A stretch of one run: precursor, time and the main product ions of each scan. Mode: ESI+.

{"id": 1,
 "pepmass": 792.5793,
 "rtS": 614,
 "peak_list": [[86.0965, 3], [95.0870, 2], [146.9788, 20], [184.0708, 100], [265.2495, 2], [307.2975, 5], [587.5358, 3], [588.5320, 3], [605.5447, 22], [606.5496, 9], [609.5171, 3], [733.5078, 26], [734.5142, 9], [792.5795, 22]]}

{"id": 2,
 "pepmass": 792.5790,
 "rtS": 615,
 "peak_list": [[86.0958, 3], [124.9974, 2], [146.9796, 18], [184.0710, 100], [185.0758, 4], [307.2976, 5], [587.5323, 3], [605.5455, 16], [606.5512, 9], [609.5142, 3], [733.5070, 20], [734.5070, 8], [735.5126, 4], [792.5806, 17]]}

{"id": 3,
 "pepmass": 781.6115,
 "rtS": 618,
 "peak_list": [[86.0963, 5], [146.9799, 41], [184.0706, 71], [391.3218, 3], [558.5577, 3], [576.5711, 5], [598.5458, 100], [599.5506, 45], [600.5491, 8], [722.5374, 97], [723.5412, 52], [724.5448, 12], [725.5514, 4], [781.6128, 67]]}

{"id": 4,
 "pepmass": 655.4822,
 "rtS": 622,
 "peak_list": [[216.9200, 3], [319.2205, 7], [337.2682, 3], [653.4652, 11], [655.4830, 100]]}

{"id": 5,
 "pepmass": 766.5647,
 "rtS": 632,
 "peak_list": [[146.9805, 31], [184.0711, 100], [185.0752, 7], [226.9524, 5], [279.2623, 6], [561.5135, 5], [563.5323, 15], [585.5109, 6], [707.4967, 27], [708.4932, 11], [709.5040, 32], [710.5057, 18], [711.4957, 5], [766.5651, 22]]}

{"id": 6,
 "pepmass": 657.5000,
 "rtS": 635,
 "peak_list": [[158.9635, 4], [216.9186, 7], [226.9460, 7], [319.2209, 6], [321.2355, 4], [654.4610, 6], [655.4814, 96], [657.4981, 100]]}

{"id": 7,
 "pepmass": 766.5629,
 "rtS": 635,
 "peak_list": [[86.0981, 4], [146.9796, 35], [164.9919, 5], [184.0700, 100], [279.2640, 8], [561.5215, 5], [563.5258, 9], [564.5428, 10], [585.5179, 11], [707.4958, 26], [708.4944, 12], [709.5090, 55], [710.5112, 18], [766.5657, 28]]}

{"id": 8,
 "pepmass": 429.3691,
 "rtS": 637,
 "peak_list": [[90.9734, 6], [135.0774, 7], [149.0940, 16], [158.9610, 11], [163.1089, 19], [165.0889, 100], [177.0882, 21], [191.1054, 19], [201.1250, 6], [205.1194, 10], [219.1328, 8], [233.1501, 7], [303.2299, 10], [429.3649, 21]]}

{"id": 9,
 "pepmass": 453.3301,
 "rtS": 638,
 "peak_list": [[184.8845, 6], [187.0349, 100], [188.0367, 11], [205.0421, 3], [216.9182, 2], [453.3294, 16]]}

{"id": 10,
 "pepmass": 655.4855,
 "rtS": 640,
 "peak_list": [[216.9194, 7], [226.9484, 8], [321.2379, 4], [655.4831, 100]]}

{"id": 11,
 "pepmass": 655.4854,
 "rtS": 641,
 "peak_list": [[158.9618, 7], [216.9205, 13], [319.2184, 8], [653.4714, 6], [655.4821, 100]]}

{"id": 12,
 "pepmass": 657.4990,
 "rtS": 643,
 "peak_list": [[158.9692, 5], [184.8862, 6], [216.9194, 6], [218.9173, 5], [226.9475, 7], [319.2223, 11], [375.2410, 4], [655.4018, 5], [655.4844, 84], [657.5005, 100]]}

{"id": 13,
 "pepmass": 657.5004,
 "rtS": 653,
 "peak_list": [[90.9738, 3], [226.9497, 5], [321.2365, 4], [655.4840, 15], [657.5010, 100]]}

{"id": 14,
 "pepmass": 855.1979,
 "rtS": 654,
 "peak_list": [[146.9788, 3], [216.9199, 4], [226.9499, 2], [252.8766, 3], [300.0564, 2], [355.0603, 4], [356.0641, 3], [357.0659, 3], [559.4236, 4], [853.5913, 3], [855.1987, 100]]}

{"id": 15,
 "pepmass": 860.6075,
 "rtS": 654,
 "peak_list": [[146.9778, 13], [158.9608, 6], [226.9480, 4], [655.5674, 3], [677.5397, 12], [678.5524, 6], [792.5770, 5], [801.5295, 13], [802.5389, 4], [857.0885, 4], [857.1992, 100], [858.1964, 61], [859.0744, 6], [860.6096, 15]]}

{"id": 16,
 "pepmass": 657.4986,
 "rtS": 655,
 "peak_list": [[216.9193, 8], [226.9514, 5], [321.2364, 9], [655.4812, 7], [657.5011, 100]]}

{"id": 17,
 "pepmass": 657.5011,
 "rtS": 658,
 "peak_list": [[319.2215, 9], [320.2260, 2], [321.2371, 10], [322.2374, 1], [337.2705, 1], [339.2870, 1], [375.2451, 2], [377.2616, 4], [586.4469, 3], [655.4807, 5], [657.5009, 100]]}

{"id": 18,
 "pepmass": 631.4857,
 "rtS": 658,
 "peak_list": [[226.9454, 5], [319.2224, 8], [375.2550, 4], [560.4304, 3], [585.5299, 6], [628.7578, 3], [629.0983, 3], [629.4787, 7], [629.5543, 4], [631.4857, 100]]}

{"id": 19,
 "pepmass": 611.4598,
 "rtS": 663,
 "peak_list": [[90.9754, 5], [216.9212, 8], [611.4604, 100]]}

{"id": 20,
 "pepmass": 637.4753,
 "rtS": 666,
 "peak_list": [[634.4972, 2], [637.4740, 100]]}

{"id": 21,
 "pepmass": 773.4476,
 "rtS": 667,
 "peak_list": [[158.9611, 3], [184.0730, 17], [637.4758, 100], [638.4791, 41], [639.4802, 9], [771.5826, 2]]}

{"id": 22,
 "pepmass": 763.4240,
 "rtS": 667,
 "peak_list": [[184.0712, 18], [226.9491, 3], [637.4746, 100], [638.4769, 49], [639.4827, 9]]}

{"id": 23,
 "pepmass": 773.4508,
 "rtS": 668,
 "peak_list": [[184.0714, 56], [216.9171, 5], [226.9488, 7], [637.4755, 100], [638.4775, 54], [639.4791, 8], [771.6149, 6]]}

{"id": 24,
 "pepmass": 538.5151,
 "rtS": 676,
 "peak_list": [[252.2642, 11], [264.2653, 100], [265.2688, 21], [266.2719, 3], [281.2934, 2], [282.2770, 23], [283.2807, 4], [520.5099, 7]]}

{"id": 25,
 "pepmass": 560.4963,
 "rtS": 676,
 "peak_list": [[90.9768, 3], [226.9501, 5], [295.8915, 4], [560.4990, 100]]}

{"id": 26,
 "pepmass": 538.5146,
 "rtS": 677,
 "peak_list": [[252.2646, 12], [253.2681, 3], [256.2609, 3], [264.2655, 100], [265.2704, 22], [266.2731, 1], [282.2762, 15], [283.2798, 3], [502.4920, 1], [520.5019, 3]]}

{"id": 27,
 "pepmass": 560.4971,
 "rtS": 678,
 "peak_list": [[90.9778, 1], [226.9500, 1], [560.4974, 100]]}

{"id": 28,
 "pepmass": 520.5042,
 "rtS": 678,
 "peak_list": [[90.9753, 2], [252.2660, 11], [253.2679, 3], [256.2632, 2], [264.2655, 100], [265.2703, 22], [266.2729, 3], [282.2747, 17], [283.2752, 4], [520.5053, 3]]}

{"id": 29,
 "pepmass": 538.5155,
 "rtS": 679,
 "peak_list": [[252.2666, 11], [253.2698, 2], [256.2630, 1], [264.2659, 100], [265.2695, 23], [266.2722, 2], [282.2760, 18], [283.2788, 4], [502.4929, 1], [520.5031, 4], [521.5079, 1]]}

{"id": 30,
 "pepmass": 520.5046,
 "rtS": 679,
 "peak_list": [[252.2651, 11], [253.2701, 3], [256.2600, 2], [264.2661, 100], [265.2690, 19], [266.2748, 1], [282.2760, 14], [283.2772, 4], [520.5034, 2]]}

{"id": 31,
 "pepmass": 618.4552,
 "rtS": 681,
 "peak_list": [[393.9691, 8], [477.9826, 16], [540.0029, 13], [558.0032, 8], [560.4989, 100], [561.4987, 51], [562.5035, 12], [615.5747, 11], [616.5032, 9], [616.5878, 10]]}

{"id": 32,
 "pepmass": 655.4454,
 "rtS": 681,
 "peak_list": [[90.9756, 3], [216.9191, 3], [587.4602, 100], [588.4636, 43], [589.4687, 10]]}

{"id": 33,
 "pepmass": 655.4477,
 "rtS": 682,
 "peak_list": [[90.9761, 7], [158.9651, 4], [216.9172, 6], [587.4584, 100], [588.4640, 55], [589.4636, 10]]}

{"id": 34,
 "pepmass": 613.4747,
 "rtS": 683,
 "peak_list": [[80.9444, 4], [611.3996, 4], [613.4753, 100]]}

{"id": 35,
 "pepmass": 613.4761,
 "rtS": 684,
 "peak_list": [[611.3313, 2], [613.4761, 100]]}

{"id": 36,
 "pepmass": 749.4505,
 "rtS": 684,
 "peak_list": [[90.9754, 5], [184.0716, 39], [613.4751, 100], [614.4810, 53], [615.4858, 8], [746.6024, 4], [747.5901, 2]]}

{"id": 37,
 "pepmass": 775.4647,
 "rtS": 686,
 "peak_list": [[184.0699, 4], [613.4782, 2], [639.4918, 100], [640.4944, 50], [641.4977, 13]]}

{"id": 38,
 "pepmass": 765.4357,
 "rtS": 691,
 "peak_list": [[146.9830, 4], [639.4916, 100], [640.4941, 38], [641.4977, 11], [709.5062, 4]]}

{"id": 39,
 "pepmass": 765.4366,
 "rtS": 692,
 "peak_list": [[184.0716, 7], [639.4952, 100], [640.4978, 42], [641.4954, 12], [707.4951, 6], [709.5076, 12]]}

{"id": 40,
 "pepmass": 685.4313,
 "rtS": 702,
 "peak_list": [[685.4312, 100]]}

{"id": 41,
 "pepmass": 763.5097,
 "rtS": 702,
 "peak_list": [[101.0698, 100], [146.9833, 6], [184.0700, 18], [226.9497, 16], [317.8762, 7], [639.4932, 16], [640.4933, 5], [692.5250, 7], [709.5095, 6], [763.5082, 5]]}

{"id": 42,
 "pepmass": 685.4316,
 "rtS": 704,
 "peak_list": [[685.4315, 100]]}

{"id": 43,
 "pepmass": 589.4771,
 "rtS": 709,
 "peak_list": [[158.9633, 10], [226.9480, 6], [310.3085, 25], [327.3292, 7], [587.3322, 6], [587.4539, 6], [587.5442, 100], [589.4771, 78]]}

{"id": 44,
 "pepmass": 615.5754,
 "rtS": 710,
 "peak_list": [[615.4931, 18], [615.5764, 100]]}

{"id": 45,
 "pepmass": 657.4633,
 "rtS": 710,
 "peak_list": [[90.9764, 4], [589.4777, 100], [590.4773, 38], [591.4793, 10]]}

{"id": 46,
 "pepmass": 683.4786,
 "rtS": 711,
 "peak_list": [[90.9757, 1], [615.4922, 100], [616.4948, 43], [617.4945, 6]]}

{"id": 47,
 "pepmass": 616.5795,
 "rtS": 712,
 "peak_list": [[615.4924, 71], [615.5767, 100], [616.4977, 36], [616.5800, 40]]}

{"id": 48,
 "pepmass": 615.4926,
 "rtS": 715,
 "peak_list": [[337.2646, 1], [615.4924, 100]]}

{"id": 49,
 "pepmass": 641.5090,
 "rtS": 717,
 "peak_list": [[311.2922, 1], [641.5083, 100]]}

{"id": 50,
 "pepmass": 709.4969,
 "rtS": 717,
 "peak_list": [[90.9766, 1], [325.2100, 1], [641.5082, 100], [642.5128, 46], [643.5147, 12], [644.5148, 1], [705.7919, 1], [706.1367, 2], [706.4852, 1]]}

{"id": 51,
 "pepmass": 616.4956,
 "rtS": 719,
 "peak_list": [[303.2321, 9], [337.2726, 9], [540.0038, 6], [616.4940, 100]]}

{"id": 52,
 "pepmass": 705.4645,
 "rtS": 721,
 "peak_list": [[641.5099, 100], [642.5113, 23], [705.4553, 15]]}

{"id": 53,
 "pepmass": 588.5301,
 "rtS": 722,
 "peak_list": [[587.5490, 11], [588.5323, 100]]}

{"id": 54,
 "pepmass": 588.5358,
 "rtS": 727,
 "peak_list": [[90.9759, 12], [216.9187, 9], [226.9504, 15], [426.9065, 10], [586.5258, 14], [588.5370, 100]]}

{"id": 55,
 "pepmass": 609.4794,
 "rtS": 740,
 "peak_list": [[200.9524, 7], [283.2615, 6], [327.2250, 100], [328.2294, 22], [609.4771, 35]]}

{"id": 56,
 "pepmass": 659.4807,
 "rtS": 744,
 "peak_list": [[90.9755, 6], [590.5482, 5], [591.4939, 100], [592.4971, 41], [593.5041, 14], [657.7618, 5]]}

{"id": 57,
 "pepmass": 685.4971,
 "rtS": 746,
 "peak_list": [[327.2242, 4], [617.5116, 100], [618.5156, 43], [619.5157, 12]]}

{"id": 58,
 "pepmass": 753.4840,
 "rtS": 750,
 "peak_list": [[90.9766, 4], [158.9640, 6], [617.5108, 100], [618.5131, 39], [619.5186, 11]]}

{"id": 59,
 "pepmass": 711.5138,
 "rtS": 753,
 "peak_list": [[90.9761, 2], [327.2238, 2], [643.4237, 1], [643.5256, 100], [644.5312, 50], [645.5336, 12], [646.5356, 1]]}

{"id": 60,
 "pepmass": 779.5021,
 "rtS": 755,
 "peak_list": [[90.9773, 4], [643.5269, 100], [644.5293, 49], [645.5333, 14], [646.5382, 3]]}

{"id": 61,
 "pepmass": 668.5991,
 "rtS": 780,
 "peak_list": [[226.9499, 5], [668.5952, 100]]}

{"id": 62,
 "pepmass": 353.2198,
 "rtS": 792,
 "peak_list": [[124.0854, 17], [148.0862, 56], [230.1390, 100], [231.1399, 16], [254.1393, 6], [295.1683, 4]]}

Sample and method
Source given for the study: food metagenome
Mass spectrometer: maXis
Preparation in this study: Ethanol extraction (FoodOmics protocol); C18 reversed-phase UHPLC; Bruker maXis Impact qTOF, positive polarity, MS and MS/MS.
Extract: ethanol
Method: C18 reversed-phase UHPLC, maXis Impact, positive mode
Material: turkey
Dataset: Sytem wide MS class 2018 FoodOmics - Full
